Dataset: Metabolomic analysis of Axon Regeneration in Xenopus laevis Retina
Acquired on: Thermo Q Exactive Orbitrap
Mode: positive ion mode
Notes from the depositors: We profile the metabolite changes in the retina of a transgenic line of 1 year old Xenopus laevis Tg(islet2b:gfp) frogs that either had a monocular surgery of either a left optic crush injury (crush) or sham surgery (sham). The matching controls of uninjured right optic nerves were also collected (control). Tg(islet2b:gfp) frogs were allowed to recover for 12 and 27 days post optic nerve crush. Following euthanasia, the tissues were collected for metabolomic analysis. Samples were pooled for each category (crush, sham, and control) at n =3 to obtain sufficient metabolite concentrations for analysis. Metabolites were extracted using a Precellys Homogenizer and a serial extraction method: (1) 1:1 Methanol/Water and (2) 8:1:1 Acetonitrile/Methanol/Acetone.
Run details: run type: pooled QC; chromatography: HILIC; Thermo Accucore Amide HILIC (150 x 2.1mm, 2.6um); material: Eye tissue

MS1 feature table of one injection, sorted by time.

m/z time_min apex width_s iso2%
468.388 1.32 5.8e5 4 -
141.138 1.32 5.7e5 4 -
220.090 1.32 5.6e5 4 -
438.378 1.32 5.5e5 4 -
429.372 1.32 5.3e5 4 -
228.268 1.32 5.1e5 4 -
512.414 1.32 5.1e5 4 -
654.396 1.32 5.0e5 5 39
664.461 1.32 4.9e5 4 -
410.347 1.32 4.9e5 4 -
356.263 1.32 4.8e5 4 -
484.383 1.32 4.8e5 4 -
443.333 1.32 4.8e5 3 -
440.409 1.32 4.6e5 4 -
556.441 1.32 4.6e5 4 -
698.422 1.32 4.6e5 4 33
173.107 1.32 4.5e5 3 -
527.273 1.32 4.5e5 4 -
268.211 1.32 4.4e5 4 -
139.123 1.32 4.4e5 4 -
324.150 1.32 4.4e5 4 -
81.045 1.32 4.3e5 3 -
528.409 1.32 4.1e5 4 -
326.377 1.32 4.0e5 4 -
123.079 1.32 4.0e5 4 -
440.357 1.32 4.0e5 4 -
314.304 1.32 4.0e5 4 -
444.331 1.32 3.9e5 4 -
342.336 1.32 3.9e5 4 -
270.279 1.32 3.9e5 4 -
641.365 1.32 3.9e5 4 -
394.352 1.32 3.8e5 4 -
614.482 1.32 3.7e5 4 -
160.133 1.32 3.7e5 3 -
708.487 1.32 3.6e5 5 -
312.289 1.32 3.6e5 4 -
116.107 1.32 3.5e5 3 -
242.284 1.32 3.4e5 4 -
208.118 1.32 3.3e5 4 -
348.325 1.32 3.2e5 4 -
488.342 1.32 3.2e5 5 -
478.292 1.32 3.1e5 4 39
564.358 1.32 3.1e5 5 -
675.326 1.32 3.1e5 4 -
586.451 1.32 3.0e5 5 -
313.320 1.32 3.0e5 4 -
581.365 1.32 3.0e5 4 -
497.235 1.32 3.0e5 4 -
402.269 1.32 2.9e5 4 -
600.466 1.32 2.9e5 4 -
571.299 1.32 2.8e5 4 -
445.312 1.32 2.8e5 3 -
100.112 1.32 2.8e5 4 -
503.333 1.32 2.7e5 5 -
371.091 1.32 2.7e5 4 -
314.216 1.32 2.6e5 4 -
531.385 1.32 2.6e5 4 -
87.092 1.32 2.6e5 3 -
111.092 1.32 2.6e5 4 -
414.336 1.32 2.5e5 5 -
719.352 1.32 2.5e5 4 -
285.289 1.32 2.5e5 4 -
572.435 1.32 2.5e5 6 -
742.448 1.32 2.4e5 4 -
503.354 1.32 2.4e5 4 -
563.355 1.32 2.4e5 9 -
616.461 1.32 2.4e5 4 -
630.477 1.32 2.2e5 4 -
196.206 1.32 2.2e5 4 -
331.208 1.32 2.2e5 5 -
428.248 1.32 2.1e5 4 -
366.320 1.32 2.1e5 4 -
592.389 1.32 2.0e5 4 -
472.274 1.32 2.0e5 5 -
352.305 1.32 2.0e5 4 -
752.513 1.32 2.0e5 5 -
299.305 1.32 2.0e5 4 -
327.072 1.32 2.0e5 4 -
387.086 1.32 2.0e5 4 -
368.424 1.32 2.0e5 4 -
615.326 1.32 1.9e5 4 -
352.181 1.32 1.9e5 4 -
449.347 1.32 1.9e5 4 -
368.351 1.32 1.9e5 8 -
81.988 1.32 1.9e5 6 -
271.274 1.32 1.9e5 4 -
301.215 1.32 1.8e5 5 -
182.190 1.32 1.8e5 4 -
285.327 1.32 1.8e5 4 -
101.108 1.32 1.8e5 5 -
258.279 1.32 1.7e5 4 -
384.222 1.32 1.7e5 5 -
468.440 1.32 1.6e5 4 -
114.128 1.32 1.6e5 4 -
150.128 1.32 1.6e5 3 -
786.475 1.32 1.6e5 5 -
91.055 1.32 1.6e5 4 -
426.268 1.32 1.6e5 5 -
500.306 1.32 1.6e5 5 -
688.519 1.32 1.6e5 4 -
